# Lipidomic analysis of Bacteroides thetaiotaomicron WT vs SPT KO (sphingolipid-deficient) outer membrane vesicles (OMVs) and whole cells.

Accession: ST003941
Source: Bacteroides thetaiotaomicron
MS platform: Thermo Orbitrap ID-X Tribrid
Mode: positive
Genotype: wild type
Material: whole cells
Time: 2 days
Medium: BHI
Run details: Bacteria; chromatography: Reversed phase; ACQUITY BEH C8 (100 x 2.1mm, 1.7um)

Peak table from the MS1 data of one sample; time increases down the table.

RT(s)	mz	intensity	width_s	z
426	498.415	1.1e5	3	1
427	664.510	1.1e5	9	-
427	670.525	1.5e5	4	1
427	706.379	1.3e5	3	1
428	690.414	2.0e5	3	1
428	774.367	7.7e4	4	1
428	362.340	2.7e5	2	1
428	579.460	5.3e5	7	1
428	556.457	1.6e5	4	1
429	799.497	3.8e5	3	1
429	539.374	2.7e5	3	1
429	666.471	2.0e5	3	-
429	782.351	1.1e5	6	-
429	680.486	1.0e5	3	1
429	665.012	8.9e4	8	-
429	790.349	8.2e4	6	1
429	692.381	2.6e5	7	-
429	574.487	1.7e5	3	1
429	728.379	1.1e5	6	1
429	922.613	8.7e4	13	-
430	714.363	3.0e5	6	1
430	646.376	2.8e5	7	1
430	706.397	1.3e5	7	1
430	652.393	2.8e5	7	1
430	479.371	1.8e5	4	1
430	521.258	1.4e5	4	1
430	784.498	1.1e5	4	-
430	776.334	1.1e5	10	1
430	706.502	3.6e5	3	1
430	828.560	3.6e5	3	1
430	796.534	2.3e5	7	1
430	627.402	7.9e4	5	-
431	693.385	1.0e5	7	-
431	557.478	7.8e4	5	-
432	469.329	3.0e5	17	1
432	983.614	8.2e4	5	1
432	659.467	4.1e5	3	1
432	537.413	3.6e5	3	1
432	620.429	2.8e5	13	1
432	828.498	3.1e5	3	1
